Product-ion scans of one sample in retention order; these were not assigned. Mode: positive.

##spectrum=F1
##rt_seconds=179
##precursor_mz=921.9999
m/z                   RelativeIntensity [%]
922.001               100
629.859               7
535.489               7
634.598               7
193.979               6
789.985               6
536.938               6
498.875               6
463.827               6
726.741               6
308.943               5

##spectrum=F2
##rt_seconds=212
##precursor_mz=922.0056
m/z                   RelativeIntensity [%]
922.008               100
462.011               11
648.626               8
175.988               7
482.940               7
574.716               6
525.892               6
152.058               6
574.917               6
576.969               5
476.933               5
618.932               5
564.983               5
808.685               5

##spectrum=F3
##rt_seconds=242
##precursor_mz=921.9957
m/z                   RelativeIntensity [%]
347.024               100
410.023               46
609.845               45
678.684               45
787.836               45
462.026               41
611.846               40
230.138               36
585.673               36
233.174               35
592.912               35
596.981               34
535.031               33
689.089               33

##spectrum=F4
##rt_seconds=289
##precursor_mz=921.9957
m/z                   RelativeIntensity [%]
922.005               100
338.898               11
430.888               9
218.937               7
578.024               6
790.018               6
350.905               5
577.164               5
430.857               4
452.958               4

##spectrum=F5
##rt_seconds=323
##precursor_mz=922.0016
m/z                   RelativeIntensity [%]
922.012               100
577.840               7
562.650               7
132.097               7
650.759               7
592.791               6
350.941               6
712.002               5
534.720               5
403.848               5

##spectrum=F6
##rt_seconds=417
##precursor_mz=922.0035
m/z                   RelativeIntensity [%]
922.006               100
257.934               11
518.430               8
483.046               7
152.051               6
803.590               6
226.025               6
488.018               6
609.882               6
443.065               5
402.064               5
690.575               5
677.512               5
577.816               5

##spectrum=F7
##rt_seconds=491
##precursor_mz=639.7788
m/z                   RelativeIntensity [%]
639.785               100
552.250               9
517.732               8
568.782               8
625.791               8
596.265               7
587.244               7
616.782               7
626.274               6
621.770               6
537.601               6
561.245               6
171.113               5
153.099               5

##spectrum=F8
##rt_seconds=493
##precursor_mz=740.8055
m/z                   RelativeIntensity [%]
390.200               100
202.122               74
675.768               70
289.147               65
131.084               60
676.278               57
587.736               53
159.076               48
631.242               46
537.215               42
631.747               39
640.267               37
666.790               37
667.272               36

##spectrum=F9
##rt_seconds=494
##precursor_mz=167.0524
m/z                   RelativeIntensity [%]
151.025               100
133.016               30
152.022               25
153.020               16
156.995               8
158.977               7
139.118               7
117.931               6
122.057               6
110.068               6
150.042               5
115.006               5

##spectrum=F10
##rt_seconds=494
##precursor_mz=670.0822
m/z                   RelativeIntensity [%]
152.056               100
622.029               19
153.055               13
176.993               7
623.018               5
326.667               5
97.029                4
136.063               4
110.034               4
605.585               4
616.875               4
159.102               4
175.124               4
489.572               4

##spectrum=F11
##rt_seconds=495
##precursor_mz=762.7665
m/z                   RelativeIntensity [%]
762.776               100
289.149               7
390.194               6
754.270               6
740.760               6
754.761               6
472.183               6
753.760               5
753.263               5
732.266               5
731.765               4
741.260               4
461.247               4
242.116               4

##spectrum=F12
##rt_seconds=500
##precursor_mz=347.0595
m/z                   RelativeIntensity [%]
152.054               100
136.061               81
153.042               13
219.821               9
113.105               8
312.662               8
275.121               7
184.010               7
175.116               7
130.093               6
197.100               6
147.127               6
129.101               6
266.093               5

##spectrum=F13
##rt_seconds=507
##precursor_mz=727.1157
m/z                   RelativeIntensity [%]
152.057               100
364.068               20
622.028               12
349.205               11
111.047               10
121.833               9
167.087               9
256.118               9
175.072               9
656.701               8
662.311               8
266.097               8
147.075               8
398.049               8

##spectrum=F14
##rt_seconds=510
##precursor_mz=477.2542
m/z                   RelativeIntensity [%]
432.206               100
152.056               30
294.169               29
433.207               16
295.172               11
414.193               11
386.194               11
163.114               10
112.050               9
276.155               9
209.085               8
266.175               7
164.991               7
223.116               6

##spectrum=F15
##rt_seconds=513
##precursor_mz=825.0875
m/z                   RelativeIntensity [%]
152.055               100
364.064               40
254.089               20
365.072               8
622.031               8
136.074               7
386.036               7
695.757               6
770.331               6
337.163               6
270.104               6
416.182               5
112.048               5
288.065               5

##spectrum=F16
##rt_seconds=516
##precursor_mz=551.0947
m/z                   RelativeIntensity [%]
227.064               100
97.030                84
113.035               42
152.058               21
213.021               16
110.071               15
209.060               14
152.042               13
228.081               13
211.115               12
469.854               10
114.037               10
139.050               9
307.028               9

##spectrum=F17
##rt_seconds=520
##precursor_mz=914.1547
m/z                   RelativeIntensity [%]
152.058               100
364.062               31
153.056               14
97.018                9
386.048               8
136.088               7
853.946               7
136.058               7
902.955               7
167.061               7
466.931               7
553.911               7
241.078               7
587.567               7

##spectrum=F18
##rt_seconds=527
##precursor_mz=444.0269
m/z                   RelativeIntensity [%]
152.056               100
152.129               11
132.114               10
112.050               10
361.140               10
329.975               9
130.090               9
183.126               9
174.040               8
154.051               8
252.086               8
135.037               8
213.928               7
242.085               7

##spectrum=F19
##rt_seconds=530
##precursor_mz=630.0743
m/z                   RelativeIntensity [%]
112.052               100
226.089               27
254.085               24
152.060               19
136.071               18
97.031                17
176.991               15
306.044               13
288.036               11
98.982                11
532.102               10
178.058               10
516.144               10
531.944               10

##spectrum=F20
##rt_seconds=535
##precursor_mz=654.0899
m/z                   RelativeIntensity [%]
136.064               100
152.053               27
176.998               22
330.051               17
187.109               12
306.047               12
238.088               11
622.046               10
541.051               10
543.029               10
167.048               10
343.135               9
531.095               9
420.074               9

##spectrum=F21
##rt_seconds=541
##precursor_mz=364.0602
m/z                   RelativeIntensity [%]
152.056               100
135.029               20
153.037               14
246.019               11
295.089               10
254.091               9
277.087               7
190.070               7
148.041               7
164.989               7
256.007               6
291.962               6
251.064               6
166.056               6

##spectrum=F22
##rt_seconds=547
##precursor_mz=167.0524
m/z                   RelativeIntensity [%]
133.013               100
151.025               50
149.047               10
105.029               9
152.001               8
133.067               8
148.035               7
156.996               7
153.023               7
124.086               7
160.126               7
149.103               6

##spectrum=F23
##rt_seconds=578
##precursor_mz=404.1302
m/z                   RelativeIntensity [%]
136.062               100
97.028                17
360.075               14
269.095               12
317.240               10
235.097               9
137.002               9
136.115               9
124.110               8
206.115               8
287.111               8
374.167               8
164.993               7
152.068               7

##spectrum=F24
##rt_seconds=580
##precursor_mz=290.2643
m/z                   RelativeIntensity [%]
242.248               100
243.250               25
228.233               9
118.090               7
247.145               7
112.111               6
254.070               6
124.002               6
242.207               5
248.059               5
109.060               5
137.128               5
182.139               4
156.080               4

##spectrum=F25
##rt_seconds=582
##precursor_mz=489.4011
m/z                   RelativeIntensity [%]
444.353               100
445.350               27
446.350               12
426.332               11
329.004               9
425.125               9
324.182               8
154.047               8
148.056               8
142.937               8
251.166               8
442.914               8
461.216               7
119.050               7

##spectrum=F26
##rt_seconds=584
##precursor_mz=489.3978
m/z                   RelativeIntensity [%]
444.349               100
489.402               67
445.359               19
426.350               9
446.360               9
281.095               7
394.161               7
397.061               6
190.038               6
377.200               6
356.199               6
233.018               6
294.142               6
276.063               5

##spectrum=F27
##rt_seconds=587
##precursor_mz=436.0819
m/z                   RelativeIntensity [%]
224.078               100
178.073               91
225.077               27
208.082               8
190.066               8
135.032               7
130.117               6
111.045               6
97.025                6
252.146               6
303.946               5
152.055               5
280.163               5
252.037               5

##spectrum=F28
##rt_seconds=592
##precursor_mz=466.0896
m/z                   RelativeIntensity [%]
254.087               100
178.071               46
208.082               38
190.070               30
236.077               21
255.091               10
165.096               6
256.087               6
98.982                6
166.063               6
337.107               6
179.072               6
251.081               5
110.033               5

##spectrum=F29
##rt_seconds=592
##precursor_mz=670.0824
m/z                   RelativeIntensity [%]
152.058               100
622.024               34
623.013               12
169.060               10
590.226               8
540.021               8
392.120               7
242.170               7
307.021               7
348.091               7
458.073               7
223.090               7
231.058               7
360.973               7

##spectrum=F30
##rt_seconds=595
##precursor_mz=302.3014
m/z                   RelativeIntensity [%]
302.304               100
284.295               20
106.087               7
260.120               4
208.067               4
99.044                4
278.141               4
170.943               3
178.096               3
109.101               3
135.083               3
214.030               3
284.339               3
167.071               3

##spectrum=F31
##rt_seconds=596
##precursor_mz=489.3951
m/z                   RelativeIntensity [%]
444.348               100
489.402               53
446.357               22
276.075               17
445.353               17
447.356               10
472.340               9
158.096               8
191.009               8
203.068               8
149.021               8
136.078               7
487.251               7
261.097               7

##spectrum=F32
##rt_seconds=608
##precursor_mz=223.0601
m/z                   RelativeIntensity [%]
209.010               100
207.028               76
190.999               57
211.013               30
196.986               29
153.032               26
198.995               25
109.011               24
189.025               23
164.108               23
137.007               21
180.988               21

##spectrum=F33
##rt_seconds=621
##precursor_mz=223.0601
m/z                   RelativeIntensity [%]
207.030               100
209.013               74
190.997               65
208.030               20
194.993               18
210.022               17
135.050               13
155.025               11
119.081               10
170.027               10
191.962               10
196.983               9
216.953               9
165.022               9

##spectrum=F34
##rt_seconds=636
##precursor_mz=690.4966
m/z                   RelativeIntensity [%]
549.490               100
550.485               44
550.529               12
135.123               11
155.003               11
551.510               11
547.472               9
176.994               9
552.502               9
249.188               8
111.077               8
393.230               8
180.111               8
269.133               8

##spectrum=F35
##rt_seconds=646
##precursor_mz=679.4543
m/z                   RelativeIntensity [%]
679.459               100
335.204               11
351.204               7
379.174               6
165.090               5
337.237               5
152.054               5
677.389               5
622.043               5
289.280               4
151.072               4
318.059               4
132.985               4
591.249               4

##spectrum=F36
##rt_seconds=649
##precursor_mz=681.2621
m/z                   RelativeIntensity [%]
681.272               100
679.457               28
591.276               15
592.280               9
545.267               9
678.443               6
289.154               5
209.118               5
221.101               4
335.188               4
366.175               4
451.172               4
589.260               4
269.118               4

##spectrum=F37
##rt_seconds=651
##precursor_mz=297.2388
m/z                   RelativeIntensity [%]
283.029               100
267.001               27
225.046               27
265.015               22
284.030               17
248.997               15
281.055               13
279.233               9
95.083                8
285.034               8
191.173               7
228.996               7
95.049                7
223.028               6

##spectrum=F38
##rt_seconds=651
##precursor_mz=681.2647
m/z                   RelativeIntensity [%]
681.269               100
635.267               14
678.440               14
591.280               12
679.470               12
546.283               11
589.258               9
592.281               8
351.207               7
336.227               6
125.062               6
144.993               6
622.039               6
122.037               6

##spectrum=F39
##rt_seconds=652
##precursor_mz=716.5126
m/z                   RelativeIntensity [%]
575.502               100
576.509               40
577.513               21
280.263               11
311.259               9
578.519               8
405.064               8
237.222               7
121.099               6
583.364               6
213.172               6
426.300               6
247.245               6
579.536               5

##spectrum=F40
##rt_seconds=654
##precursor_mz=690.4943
m/z                   RelativeIntensity [%]
549.490               100
550.488               31
551.497               12
239.238               9
237.216               5
375.253               5
123.116               5
281.263               4
311.247               4
552.509               4
164.920               4
341.212               4
109.107               4
120.965               4

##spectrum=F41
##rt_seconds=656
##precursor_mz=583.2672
m/z                   RelativeIntensity [%]
583.270               100
558.013               20
537.243               10
112.089               9
235.164               8
237.112               8
342.312               7
152.059               7
177.100               7
496.002               7
268.207               7
189.009               7
309.131               7
349.114               7

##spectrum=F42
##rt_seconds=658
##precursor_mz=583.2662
m/z                   RelativeIntensity [%]
583.273               100
135.094               11
267.120               11
171.083               9
142.936               9
273.038               8
360.113               8
135.034               8
120.080               7
336.158               7
339.175               7
289.182               7
281.100               7
293.135               7

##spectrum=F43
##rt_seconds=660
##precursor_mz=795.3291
m/z                   RelativeIntensity [%]
795.340               100
705.354               18
234.015               12
142.934               11
577.219               9
707.362               8
237.150               8
734.464               8
324.994               7
478.130               7
431.201               7
274.011               7
749.329               7
428.982               7

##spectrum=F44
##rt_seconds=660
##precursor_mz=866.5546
m/z                   RelativeIntensity [%]
563.499               100
564.512               41
188.097               12
565.506               11
567.498               10
561.500               10
220.033               9
471.143               8
830.539               8
232.003               8
283.108               8
100.074               8
661.251               8
209.118               8

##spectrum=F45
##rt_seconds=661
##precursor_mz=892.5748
m/z                   RelativeIntensity [%]
589.518               100
590.510               27
188.088               19
591.521               18
304.082               12
268.058               11
286.070               10
593.515               10
415.241               9
851.076               9
892.563               9
122.064               8
123.116               8
810.552               8

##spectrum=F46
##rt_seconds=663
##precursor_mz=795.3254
m/z                   RelativeIntensity [%]
705.333               100
115.077               97
749.323               73
750.347               62
290.115               57
209.113               56
314.053               52
751.306               52
173.127               51
705.381               50
778.302               48
225.056               47
363.076               46
455.094               46

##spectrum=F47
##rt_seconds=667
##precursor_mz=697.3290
m/z                   RelativeIntensity [%]
212.167               100
385.185               48
225.121               41
377.259               35
109.101               35
358.298               34
367.225               34
252.122               33
287.104               33
234.130               32
177.012               29
194.126               29
409.170               29
236.169               28

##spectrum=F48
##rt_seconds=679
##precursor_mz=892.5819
m/z                   RelativeIntensity [%]
589.524               100
590.521               37
591.507               11
220.036               10
188.097               7
286.063               7
856.575               6
593.520               6
265.250               6
304.080               6
808.539               5
290.037               5
326.063               4
250.045               4

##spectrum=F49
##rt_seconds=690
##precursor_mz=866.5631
m/z                   RelativeIntensity [%]
563.500               100
564.507               41
220.037               16
565.509               15
304.082               15
567.500               7
239.238               6
268.059               6
532.305               6
188.087               5
784.553               5
307.117               4
206.101               4
848.562               4

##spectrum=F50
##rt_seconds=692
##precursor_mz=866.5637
m/z                   RelativeIntensity [%]
563.503               100
564.507               28
188.094               11
565.500               11
220.039               9
239.239               6
152.070               5
830.544               4
782.546               4
782.513               3
269.060               3
561.482               3
567.491               3
163.147               3

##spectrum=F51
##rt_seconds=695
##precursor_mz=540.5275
m/z                   RelativeIntensity [%]
540.535               100
256.264               99
311.298               86
282.278               84
283.263               49
284.293               45
312.301               31
299.303               13
285.293               11
257.265               10
300.303               10
274.268               9
486.320               9
168.090               8

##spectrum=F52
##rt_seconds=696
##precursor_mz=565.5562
m/z                   RelativeIntensity [%]
310.312               100
282.278               66
299.304               22
283.277               19
311.317               10
309.325               9
327.337               9
521.263               5
281.297               5
228.105               4
519.278               4
173.075               4
165.101               4
191.089               3

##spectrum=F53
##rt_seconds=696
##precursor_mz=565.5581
m/z                   RelativeIntensity [%]
310.309               100
282.280               64
283.283               19
299.306               12
311.317               12
309.325               9
281.303               9
328.339               8
123.037               5
173.099               4
284.293               4
471.249               4
221.067               4
518.258               4

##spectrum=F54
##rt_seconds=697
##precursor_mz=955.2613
m/z                   RelativeIntensity [%]
554.010               100
555.016               25
103.079               12
556.006               10
147.098               8
642.075               6
462.017               6
346.084               6
938.225               6
163.112               6
553.852               6
559.550               5
686.070               5
164.009               5

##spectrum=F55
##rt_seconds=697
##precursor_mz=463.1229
m/z                   RelativeIntensity [%]
299.060               100
225.041               60
223.060               28
281.054               24
226.044               23
300.062               23
227.024               19
418.192               12
301.057               12
224.063               11
285.006               11
199.093               9
228.018               9
209.020               8

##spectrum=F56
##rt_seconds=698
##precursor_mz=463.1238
m/z                   RelativeIntensity [%]
225.044               100
299.062               99
223.064               59
300.062               35
285.011               30
227.022               28
301.066               26
226.044               25
211.025               23
281.049               16
224.060               14
283.039               13
167.057               12
282.049               11

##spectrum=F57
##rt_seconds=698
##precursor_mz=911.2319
m/z                   RelativeIntensity [%]
554.006               100
555.011               18
326.059               18
911.241               16
103.077               12
686.085               8
642.053               8
308.053               6
909.425               6
147.105               5
243.292               4
554.961               4
107.079               4
358.248               4

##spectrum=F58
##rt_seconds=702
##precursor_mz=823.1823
m/z                   RelativeIntensity [%]
554.005               100
555.017               13
147.098               10
209.135               9
359.211               9
103.077               8
823.182               8
191.120               8
556.000               8
819.403               8
251.125               7
309.281               7
412.889               7
300.095               7

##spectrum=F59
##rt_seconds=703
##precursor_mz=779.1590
m/z                   RelativeIntensity [%]
554.007               100
777.529               30
355.068               17
357.081               10
765.015               10
445.121               9
686.100               9
297.076               8
359.024               8
100.046               8
132.104               8
553.936               8
360.034               8
779.158               8

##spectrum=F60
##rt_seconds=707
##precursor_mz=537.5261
m/z                   RelativeIntensity [%]
282.279               100
283.284               29
461.269               24
285.042               10
299.317               10
283.035               9
281.295               8
197.074               8
285.018               7
462.286               6
535.389               6
485.315               5
223.059               5
300.305               5

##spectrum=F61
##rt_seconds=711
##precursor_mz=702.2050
m/z                   RelativeIntensity [%]
355.070               100
299.058               37
359.031               36
223.064               29
356.068               21
225.047               21
267.000               15
373.098               14
371.099               14
285.010               13
357.072               13
360.028               12
281.051               12
300.063               11

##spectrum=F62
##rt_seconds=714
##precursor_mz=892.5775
m/z                   RelativeIntensity [%]
589.521               100
590.521               36
591.526               18
188.092               11
220.038               7
808.556               6
304.070               4
809.548               4
290.044               4
593.519               4
874.576               4
251.232               4
892.583               4
121.101               4

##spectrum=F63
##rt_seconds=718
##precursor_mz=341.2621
m/z                   RelativeIntensity [%]
298.166               100
111.122               79
228.107               70
231.067               67
183.140               65
243.186               62
123.045               58
95.081                56
178.009               55
246.048               54
266.994               53
210.120               52
198.007               50
200.079               48

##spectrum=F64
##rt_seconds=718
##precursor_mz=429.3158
m/z                   RelativeIntensity [%]
429.318               100
249.157               15
387.195               15
260.080               9
301.136               8
123.114               7
251.099               6
195.073               6
336.342               6
168.075               6
247.137               5
225.179               5
319.290               5
366.207               5

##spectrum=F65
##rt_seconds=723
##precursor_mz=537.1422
m/z                   RelativeIntensity [%]
282.277               100
225.041               39
355.071               36
285.007               33
283.280               32
299.061               30
281.294               20
283.035               18
299.308               17
356.067               14
223.065               12
303.014               10
286.014               10
300.069               9

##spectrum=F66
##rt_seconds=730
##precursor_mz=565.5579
m/z                   RelativeIntensity [%]
310.310               100
282.280               81
299.307               23
327.339               19
309.321               14
283.281               14
281.299               11
328.328               9
311.306               7
284.292               7
477.201               6
179.144               4
253.181               4
329.348               4

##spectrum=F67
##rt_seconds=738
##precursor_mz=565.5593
m/z                   RelativeIntensity [%]
310.309               100
282.278               88
299.305               31
283.282               23
311.311               23
281.296               22
327.331               21
300.311               10
328.342               10
309.330               9
312.316               6
294.136               6
111.080               6
401.986               6

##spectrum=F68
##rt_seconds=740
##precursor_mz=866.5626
m/z                   RelativeIntensity [%]
563.500               100
564.503               25
565.510               10
188.090               10
537.343               8
132.099               7
298.032               7
206.096               6
554.018               6
532.291               6
562.202               6
525.305               5
356.064               5
127.062               5

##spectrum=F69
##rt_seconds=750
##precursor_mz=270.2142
m/z                   RelativeIntensity [%]
225.159               100
207.148               24
126.091               24
168.100               23
226.162               18
167.114               16
97.065                11
270.213               8
113.087               8
179.114               7
121.100               7
149.093               7
98.059                7
169.094               7

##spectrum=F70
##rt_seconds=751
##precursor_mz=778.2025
m/z                   RelativeIntensity [%]
355.070               100
299.060               50
223.064               48
356.072               36
359.031               26
285.011               24
225.046               22
371.102               22
357.072               21
300.069               20
301.059               20
430.092               16
429.088               13
167.062               13

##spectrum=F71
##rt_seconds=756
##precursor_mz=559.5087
m/z                   RelativeIntensity [%]
279.087               100
130.072               76
518.355               72
318.165               67
281.142               66
341.099               66
380.164               66
270.082               65
406.088               65
225.093               62
520.261               62
511.408               61
209.041               60
227.030               59

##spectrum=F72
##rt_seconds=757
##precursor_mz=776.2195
m/z                   RelativeIntensity [%]
355.069               100
299.062               51
356.070               38
371.103               33
359.027               32
223.064               24
357.069               21
429.086               20
167.056               18
285.007               16
281.049               16
300.064               16
297.084               12
361.033               12

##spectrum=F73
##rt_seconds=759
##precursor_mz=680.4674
m/z                   RelativeIntensity [%]
551.329               100
495.265               76
607.389               62
663.456               49
608.395               34
552.330               33
496.275               18
553.335               15
439.206               12
440.206               11
664.453               10
537.494               9
383.130               7
677.435               7

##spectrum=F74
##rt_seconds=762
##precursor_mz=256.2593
m/z                   RelativeIntensity [%]
212.130               100
155.072               75
210.122               64
102.091               61
126.091               36
227.080               33
186.185               32
156.071               32
144.144               29
186.105               28
127.075               27
167.069               27
182.081               26
130.123               26

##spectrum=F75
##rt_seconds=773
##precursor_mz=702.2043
m/z                   RelativeIntensity [%]
355.070               100
299.061               57
359.027               48
223.063               42
285.009               33
356.071               30
225.043               27
429.090               24
371.101               21
357.068               17
360.030               16
300.062               14
341.020               14
373.085               12

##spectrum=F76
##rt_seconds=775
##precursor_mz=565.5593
m/z                   RelativeIntensity [%]
282.280               100
310.312               78
299.303               48
281.300               21
311.307               18
327.338               16
283.281               14
309.320               13
328.340               12
107.055               10
298.171               10
323.066               10
313.143               9
131.037               9

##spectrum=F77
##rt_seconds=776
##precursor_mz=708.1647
m/z                   RelativeIntensity [%]
357.067               100
358.071               80
355.071               57
356.067               56
373.101               55
299.072               37
374.094               36
431.088               33
361.026               30
372.103               30
371.100               27
432.087               27
359.056               23
447.115               22

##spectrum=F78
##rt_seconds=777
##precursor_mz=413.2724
m/z                   RelativeIntensity [%]
189.013               100
178.129               95
301.136               80
411.306               72
411.203               69
364.090               68
219.095               68
249.990               68
151.154               65
211.096               65
251.083               65
302.136               64
324.198               61
114.908               60

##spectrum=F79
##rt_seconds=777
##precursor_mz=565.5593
m/z                   RelativeIntensity [%]
282.279               100
310.310               78
299.307               30
281.292               25
327.337               22
311.318               12
99.075                10
328.355               10
308.298               9
310.382               9
250.114               7
547.166               7
118.085               7
309.311               7

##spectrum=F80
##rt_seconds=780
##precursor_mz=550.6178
m/z                   RelativeIntensity [%]
227.181               100
171.106               95
355.081               82
287.097               79
191.010               77
298.344               72
294.158               71
161.071               69
121.101               68
174.966               67
420.182               66
229.194               63
249.109               63
190.063               62

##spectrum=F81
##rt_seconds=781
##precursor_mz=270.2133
m/z                   RelativeIntensity [%]
225.161               100
168.101               34
224.130               24
226.143               23
140.107               22
167.118               19
98.058                11
111.079               10
211.099               10
210.122               10
121.065               9
207.144               8
109.098               7
179.119               7

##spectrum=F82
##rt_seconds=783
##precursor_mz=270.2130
m/z                   RelativeIntensity [%]
225.161               100
168.103               40
226.151               30
167.118               29
179.116               25
207.153               20
169.088               19
230.140               15
140.108               14
167.071               12
118.066               10
224.128               10
214.114               8
210.115               8

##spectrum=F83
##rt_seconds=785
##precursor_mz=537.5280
m/z                   RelativeIntensity [%]
282.280               100
283.281               29
299.306               28
281.294               19
462.275               7
284.283               6
485.307               5
537.531               4
461.265               4
285.281               4
371.172               3
392.167               3
283.041               3
535.508               3

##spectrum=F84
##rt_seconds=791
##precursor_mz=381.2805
m/z                   RelativeIntensity [%]
381.286               100
291.167               58
336.226               47
234.112               25
225.164               17
126.089               13
206.124               11
180.099               10
235.149               8
279.165               8
175.008               8
306.210               7
293.150               7
112.078               7

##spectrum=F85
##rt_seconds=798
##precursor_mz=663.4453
m/z                   RelativeIntensity [%]
495.260               100
551.327               44
439.202               33
552.328               27
383.146               22
663.454               19
496.266               17
607.399               13
661.472               10
175.133               6
282.278               6
174.970               6
438.944               6
398.995               6

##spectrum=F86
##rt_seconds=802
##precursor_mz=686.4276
m/z                   RelativeIntensity [%]
686.436               100
554.332               5
552.339               4
360.029               4
553.332               4
609.406               4
497.232               4
157.121               3
261.097               3
260.081               3
195.098               3
277.123               3
156.949               3
441.221               3

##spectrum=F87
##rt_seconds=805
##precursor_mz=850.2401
m/z                   RelativeIntensity [%]
355.069               100
299.059               65
359.026               42
356.072               36
429.090               31
371.099               30
357.064               26
300.055               23
223.062               19
285.012               17
360.035               15
373.081               14
167.056               14
445.116               12

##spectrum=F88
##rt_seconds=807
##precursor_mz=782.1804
m/z                   RelativeIntensity [%]
357.069               100
301.061               71
356.067               70
355.073               50
361.026               47
299.062               45
371.107               45
359.028               41
362.025               36
782.191               34
225.049               31
223.058               30
224.063               28
358.066               27

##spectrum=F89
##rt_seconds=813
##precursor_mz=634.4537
m/z                   RelativeIntensity [%]
380.247               100
579.304               70
577.325               64
632.471               63
315.072               58
432.184               57
396.958               54
175.132               51
573.308               49
265.106               48
499.244               48
195.138               47
365.185               47
299.191               46

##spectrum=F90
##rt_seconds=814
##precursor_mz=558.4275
m/z                   RelativeIntensity [%]
340.248               100
322.238               76
341.244               25
132.062               24
358.259               17
558.424               14
225.039               14
210.200               13
323.249               12
267.270               10
115.074               10
111.042               10
125.102               9
359.260               9

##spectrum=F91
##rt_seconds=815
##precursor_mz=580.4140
m/z                   RelativeIntensity [%]
580.421               100
380.234               19
578.663               9
562.411               9
327.335               7
237.113               6
282.279               6
121.101               5
525.449               5
125.044               5
345.356               5
195.015               5
519.293               5
401.236               5

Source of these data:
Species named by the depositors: Colostethus panamansis
Acquired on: maXis
Sample: medium: R2A broth; extract: ethyl acetate; setting: ventral skin
Project: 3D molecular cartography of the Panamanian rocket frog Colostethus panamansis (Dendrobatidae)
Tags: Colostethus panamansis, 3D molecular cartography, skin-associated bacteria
